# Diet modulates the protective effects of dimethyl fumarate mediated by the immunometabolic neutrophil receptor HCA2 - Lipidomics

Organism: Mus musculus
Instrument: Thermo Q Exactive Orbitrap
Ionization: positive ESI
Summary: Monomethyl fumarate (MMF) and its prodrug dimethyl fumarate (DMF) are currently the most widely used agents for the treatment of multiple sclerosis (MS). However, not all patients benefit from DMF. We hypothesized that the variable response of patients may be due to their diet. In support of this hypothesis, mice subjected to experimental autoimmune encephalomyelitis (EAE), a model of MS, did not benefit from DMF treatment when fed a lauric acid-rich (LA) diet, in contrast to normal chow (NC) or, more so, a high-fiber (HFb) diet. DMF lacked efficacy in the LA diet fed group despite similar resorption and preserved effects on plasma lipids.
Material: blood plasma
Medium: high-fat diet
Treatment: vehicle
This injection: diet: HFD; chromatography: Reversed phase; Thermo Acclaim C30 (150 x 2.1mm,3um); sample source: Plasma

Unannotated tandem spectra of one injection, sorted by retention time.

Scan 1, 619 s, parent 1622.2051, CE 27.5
Product m/z  Relative
124.999  4
146.981  16
149.298  4
154.848  4
163.240  4
184.074  100
185.077  9
255.684  6
273.121  5
338.036  5
399.374  6
415.568  6
635.519  5
673.520  26
675.533  7
743.244  6
794.091  6
797.512  8

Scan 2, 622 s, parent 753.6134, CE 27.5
Product m/z  Relative
86.097  13
146.982  8
184.074  100
570.524  31
694.517  10

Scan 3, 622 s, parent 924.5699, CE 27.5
Product m/z  Relative
86.097  26
91.948  6
91.955  5
146.982  39
513.235  3
651.535  11
673.518  100
673.640  2
797.510  28
856.587  11

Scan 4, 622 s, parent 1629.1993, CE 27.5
Product m/z  Relative
125.000  3
146.982  9
184.074  100
185.077  6
198.088  3
611.505  4
651.536  2
673.518  15
674.521  7
797.503  6
798.516  5
856.593  2

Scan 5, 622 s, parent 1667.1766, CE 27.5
Product m/z  Relative
131.086  5
146.982  51
184.074  86
198.090  18
201.203  8
217.230  6
230.377  6
246.248  7
269.156  7
397.721  8
422.115  8
511.016  9
589.287  8
649.519  48
650.525  19
651.538  14
673.519  100
674.518  56
675.525  14
741.075  9
773.516  25
797.514  36
798.521  17
832.578  19
833.593  10
856.588  17
857.591  14
1097.703  10

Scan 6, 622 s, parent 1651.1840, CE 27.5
Product m/z  Relative
146.982  52
184.074  23
198.090  17
297.984  14
344.219  13
372.952  13
458.217  13
458.775  15
633.533  19
634.524  16
651.541  18
673.516  100
674.517  61
728.229  15
757.520  49
758.517  27
797.514  25
798.512  29
856.583  18

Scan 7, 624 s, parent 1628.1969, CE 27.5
Product m/z  Relative
125.000  3
146.982  13
184.074  100
185.077  3
198.089  5
273.710  2
570.527  3
589.520  3
611.504  5
673.522  18
674.522  4
756.558  4
797.502  10
856.587  5
1254.337  3
1429.585  3

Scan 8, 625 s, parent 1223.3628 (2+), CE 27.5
Product m/z  Relative
261.876  2
518.489  3
551.509  11
570.521  4
573.488  19
574.491  5
651.540  10
673.518  100
674.522  37
694.522  4
695.522  4
697.484  22
698.483  4
756.555  24
757.559  9
797.512  47
798.517  12
856.586  37
857.597  13
970.113  4
2046.182  4
2288.897  4

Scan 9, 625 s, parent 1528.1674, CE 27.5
Product m/z  Relative
125.001  2
146.982  8
184.074  100
185.078  3
198.090  3
444.538  2
573.485  3
611.502  3
794.569  3

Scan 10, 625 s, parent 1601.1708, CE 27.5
Product m/z  Relative
131.675  13
146.982  81
184.074  100
198.090  23
202.433  15
208.919  22
248.057  16
309.118  21
409.165  18
673.522  74
674.521  63
707.502  55
708.502  52
766.570  28
767.578  28
1137.993  24

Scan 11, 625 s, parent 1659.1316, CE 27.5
Product m/z  Relative
146.982  69
173.181  13
173.630  16
184.074  53
198.089  16
230.056  15
490.731  15
552.750  17
573.491  33
649.527  21
673.519  100
674.526  57
697.486  45
698.480  29
756.557  44
757.553  26
797.513  50
798.506  31
857.596  23
1224.533  20
1564.862  21

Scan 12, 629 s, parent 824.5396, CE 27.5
Product m/z  Relative
86.097  19
91.949  11
91.956  4
146.982  38
184.074  100
185.077  21
186.078  8
441.238  3
551.500  11
573.485  19
697.478  14
756.548  7

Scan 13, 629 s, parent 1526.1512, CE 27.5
Product m/z  Relative
109.611  5
113.395  5
135.254  5
146.982  38
184.074  100
299.292  5
573.487  7
577.513  8
583.513  6
599.499  15
707.497  18
723.476  8
733.509  9
766.575  10
782.561  8

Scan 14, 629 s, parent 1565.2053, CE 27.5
Product m/z  Relative
138.807  3
143.478  3
146.982  19
184.074  100
198.090  6
384.202  5
570.525  10
599.505  9
678.941  6
695.519  6
705.902  5
723.493  10
767.243  7
783.565  6
1211.484  6
1318.129  7

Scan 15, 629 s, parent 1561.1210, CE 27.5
Product m/z  Relative
125.000  4
146.983  15
146.991  2
184.074  100
185.076  6
224.345  3
282.197  3
342.090  3
552.496  4
599.505  4
756.549  6
764.519  3
782.565  6
855.158  4
945.940  4

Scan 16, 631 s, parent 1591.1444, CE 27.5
Product m/z  Relative
116.433  10
117.225  11
133.397  13
146.982  100
184.074  62
198.089  24
206.142  15
224.279  17
252.294  15
298.035  22
550.645  19
573.485  28
599.504  41
673.523  52
674.528  50
782.556  29
798.521  27
802.696  23
828.112  22
857.588  30
944.925  27
1100.885  28
1139.970  25

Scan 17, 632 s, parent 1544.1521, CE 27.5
Product m/z  Relative
125.000  3
146.982  91
147.985  4
184.074  100
188.009  2
198.090  10
441.242  4
467.257  5
468.255  3
478.331  2
577.520  23
578.524  26
579.527  6
599.503  67
600.506  67
601.509  23
723.494  32
724.498  44
725.499  15
782.569  35
783.573  42
784.577  20
810.608  2

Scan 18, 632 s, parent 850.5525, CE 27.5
Product m/z  Relative
86.097  31
91.951  23
103.869  3
146.982  100
164.993  3
172.864  3
184.075  17
184.088  3
257.760  3
326.951  2
467.254  3
577.521  21
599.504  69
723.497  38
782.570  26
818.230  3

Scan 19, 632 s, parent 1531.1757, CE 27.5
Product m/z  Relative
125.000  4
146.982  20
184.074  100
185.077  6
198.089  5
577.519  4
599.503  10
600.503  5
601.505  2
723.496  6
724.499  3
756.552  2
760.578  2
782.565  7
783.569  4

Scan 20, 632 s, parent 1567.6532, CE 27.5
Product m/z  Relative
146.982  53
184.074  100
551.507  7
573.076  4
573.497  6
574.495  7
577.521  16
578.530  9
599.501  46
600.509  12
615.256  4
649.519  13
650.521  5
672.435  4
673.515  7
674.528  5
697.479  5
716.776  4
723.494  33
724.498  9
778.905  5
782.571  31
783.575  8
797.500  6
832.596  7
1214.272  6
1325.990  5
1525.200  7

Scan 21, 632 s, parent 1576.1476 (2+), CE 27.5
Product m/z  Relative
322.119  8
397.489  8
507.322  15
577.520  20
599.504  69
600.508  9
723.493  59
757.531  16
782.571  100
783.579  19
810.622  9
924.967  11
2966.601  14

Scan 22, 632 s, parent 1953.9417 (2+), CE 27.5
Product m/z  Relative
290.127  6
348.836  6
449.059  6
510.689  7
577.520  16
578.523  7
599.503  64
600.507  19
683.369  6
723.496  58
724.505  23
725.495  7
756.563  7
757.552  7
767.586  7
782.570  100
783.576  50
784.574  14
799.601  7
1681.519  8
2065.049  8
3752.470  9

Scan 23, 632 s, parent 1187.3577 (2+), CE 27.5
Product m/z  Relative
177.110  11
232.601  14
310.958  13
361.377  15
388.334  15
401.458  17
459.439  16
461.735  17
558.310  16
573.485  30
577.526  28
599.500  93
600.508  23
649.514  74
674.520  22
677.210  17
723.500  77
782.570  100
912.124  20
944.338  20

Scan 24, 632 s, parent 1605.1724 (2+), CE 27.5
Product m/z  Relative
577.522  24
599.506  74
600.510  43
601.694  29
604.641  21
661.519  55
662.519  27
673.523  42
723.497  81
724.056  25
755.562  24
782.565  100
783.573  61
832.587  29
856.576  28
1363.691  29
1658.208  32
3165.932  30

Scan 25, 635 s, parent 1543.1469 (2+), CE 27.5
Product m/z  Relative
467.256  4
577.521  22
578.524  11
599.503  74
600.506  39
723.496  64
724.500  42
782.570  100
783.573  67
784.578  2
1543.156  4

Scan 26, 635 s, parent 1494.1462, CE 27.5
Product m/z  Relative
125.000  3
184.074  100
760.583  2

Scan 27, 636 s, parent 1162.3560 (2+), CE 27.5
Product m/z  Relative
198.089  3
467.258  4
577.521  37
578.525  9
599.503  99
600.506  27
723.496  79
724.500  22
782.570  100
783.573  29

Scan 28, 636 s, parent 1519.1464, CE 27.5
Product m/z  Relative
125.000  3
146.982  4
184.074  100
185.078  2
198.089  2
599.502  3
760.593  3

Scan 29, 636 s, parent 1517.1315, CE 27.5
Product m/z  Relative
129.983  7
146.982  100
166.151  5
184.074  63
198.091  12
256.977  6
418.182  5
551.505  12
573.488  26
574.489  19
577.518  13
578.521  11
599.504  38
600.504  23
697.476  24
698.480  22
723.491  27
724.496  16
756.548  16
757.552  16
782.564  18
783.571  11
804.111  6
1111.951  8

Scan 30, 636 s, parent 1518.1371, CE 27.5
Product m/z  Relative
146.982  19
184.074  100
198.090  4
574.487  3
599.502  5
600.502  4
723.493  3
724.498  2
758.564  3
760.585  2
782.567  4

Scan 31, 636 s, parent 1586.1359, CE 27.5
Product m/z  Relative
125.000  3
146.982  5
184.074  100
326.111  2
368.236  2
515.404  2
577.526  3
599.504  7
714.713  2
723.492  5
724.519  2
782.568  4
1025.711  2
1306.654  3

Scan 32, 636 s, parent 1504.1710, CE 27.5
Product m/z  Relative
125.001  3
184.074  100
185.078  6
744.591  3

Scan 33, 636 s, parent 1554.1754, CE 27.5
Product m/z  Relative
146.982  10
155.555  2
178.536  2
184.074  100
185.076  2
310.352  3
359.896  3
465.164  3
503.256  3
599.505  4
600.511  4
649.652  3
723.497  7
736.236  4
769.725  3
782.568  6
1444.329  4

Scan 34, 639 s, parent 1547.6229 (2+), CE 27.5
Product m/z  Relative
478.330  34
479.333  8
504.346  79
505.350  12
577.522  19
578.524  11
599.508  6
656.248  6
682.260  7
723.497  7
724.500  6
760.587  100
761.591  85
774.602  10
782.573  9
783.572  8
786.602  92
787.608  92
814.510  17
815.508  6
879.084  11
938.493  6
1070.745  10
1167.336  44
1167.838  46
1547.619  32
1560.100  7
2572.213  6

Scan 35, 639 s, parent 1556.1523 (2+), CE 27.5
Product m/z  Relative
399.255  2
430.089  2
467.255  4
485.478  3
495.319  3
507.364  4
553.002  3
577.519  23
578.525  9
599.503  61
600.506  26
603.539  8
625.518  23
626.525  8
723.495  53
724.499  29
749.513  19
750.512  8
760.589  3
782.568  100
783.575  37
784.576  7
808.588  28
809.582  14
810.585  5
1596.973  4
1674.791  3
2095.898  4

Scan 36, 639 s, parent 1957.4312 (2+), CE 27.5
Product m/z  Relative
577.520  17
578.527  5
599.503  51
600.505  20
601.506  2
723.495  50
724.498  21
725.509  2
774.608  5
775.606  2
782.569  100
783.572  45
784.574  7
1542.149  9
1543.142  5
1544.174  3
2802.839  3
3779.339  3

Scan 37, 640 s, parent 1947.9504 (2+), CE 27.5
Product m/z  Relative
346.905  4
555.094  4
577.519  21
599.504  51
600.507  16
625.518  8
649.522  13
704.005  5
723.496  52
724.503  16
749.520  6
773.519  14
782.568  100
783.570  29
808.585  11
832.581  8
1392.019  5
1642.652  6
2028.199  7
2688.366  6
3592.873  6

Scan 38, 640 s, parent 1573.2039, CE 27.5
Product m/z  Relative
125.000  3
146.982  7
184.074  100
185.077  8
577.520  3
599.504  7
600.508  2
723.494  5
782.567  5
897.453  2
1140.080  2

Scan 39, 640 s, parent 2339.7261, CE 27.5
Product m/z  Relative
169.811  8
184.074  33
198.090  10
235.197  9
294.743  10
577.524  31
578.529  14
599.505  100
600.506  28
603.531  14
673.525  19
723.497  86
782.574  97
783.574  46
784.567  14
1030.086  14
2092.181  17

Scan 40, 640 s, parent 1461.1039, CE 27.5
Product m/z  Relative
123.866  4
134.876  5
184.074  100
185.078  5
189.956  4
199.051  5
313.843  5

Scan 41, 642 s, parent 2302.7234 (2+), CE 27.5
Product m/z  Relative
337.779  2
437.579  2
577.518  11
578.523  3
599.504  50
600.508  8
723.495  51
724.500  10
774.603  4
782.570  100
783.574  24
784.579  3
972.054  3
1443.363  3
1542.133  11
1543.154  6
2237.077  4
2513.765  4
3815.251  4

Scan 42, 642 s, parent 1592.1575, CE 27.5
Product m/z  Relative
146.982  58
184.074  11
198.089  7
341.307  4
441.240  3
467.254  2
489.240  2
504.347  2
577.522  23
599.503  63
627.535  8
649.519  100
723.496  34
751.040  2
773.510  43
773.733  3
782.569  36
832.586  30
1273.818  3

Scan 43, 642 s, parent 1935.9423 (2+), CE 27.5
Product m/z  Relative
360.582  3
548.911  5
577.523  15
578.523  5
599.503  54
600.508  15
603.535  4
625.516  13
626.519  4
649.515  5
723.496  60
724.501  13
749.513  15
774.606  5
782.438  4
782.570  100
783.575  30
808.583  29
809.582  6
832.585  5
1542.159  5
2255.752  6

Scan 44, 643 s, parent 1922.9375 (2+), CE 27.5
Product m/z  Relative
342.526  4
346.732  5
347.182  5
399.646  4
543.004  5
577.521  17
599.503  53
600.513  7
723.498  51
724.501  19
760.592  7
782.570  100
783.568  27
1135.128  6
1421.112  7
1542.134  10
1878.922  7
2075.903  7
2272.785  7
3511.276  8

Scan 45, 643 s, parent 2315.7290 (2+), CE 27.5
Product m/z  Relative
316.341  12
387.683  12
537.951  11
599.504  50
600.507  13
723.503  54
724.503  20
735.901  12
782.569  100
783.571  38
808.584  18
997.705  14
3681.592  19
4597.063  18

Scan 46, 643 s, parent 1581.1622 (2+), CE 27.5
Product m/z  Relative
504.350  6
545.026  6
577.522  23
578.525  9
599.504  77
600.506  30
603.541  9
625.516  42
626.522  10
627.539  8
649.520  73
650.522  29
651.529  7
723.496  71
724.500  35
749.513  36
750.517  21
760.591  14
773.509  48
774.518  15
782.570  100
783.574  49
808.586  49
809.590  18
810.604  7
829.601  7
832.586  62
833.588  29

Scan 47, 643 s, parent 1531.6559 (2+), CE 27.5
Product m/z  Relative
261.796  33
412.346  40
526.288  50
599.507  100
672.501  48
760.588  57
1434.371  62
2150.771  64

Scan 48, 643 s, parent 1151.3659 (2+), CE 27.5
Product m/z  Relative
184.073  100
297.382  52
332.771  45
554.341  46
568.476  58
579.372  50
638.505  59
882.379  55
1506.149  56

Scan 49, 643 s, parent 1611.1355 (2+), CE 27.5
Product m/z  Relative
238.944  41
454.949  47
504.347  99
526.332  100
599.502  57
650.529  68
724.496  54
782.567  60
843.975  67
1205.865  65
1230.854  58
2166.675  56

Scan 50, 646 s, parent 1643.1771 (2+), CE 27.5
Product m/z  Relative
341.307  3
489.238  3
627.537  8
628.540  5
649.519  100
650.522  57
773.511  56
774.515  34
832.586  60
833.589  40
1643.174  2

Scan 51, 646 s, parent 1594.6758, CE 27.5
Product m/z  Relative
125.000  4
146.982  14
184.074  100
185.077  4
198.088  3
318.547  3
367.261  2
533.518  2
599.504  7
600.498  4
649.518  14
650.521  8
651.527  3
657.372  2
723.503  2
749.271  3
775.522  4
782.570  3
783.574  4
784.585  3
999.703  3
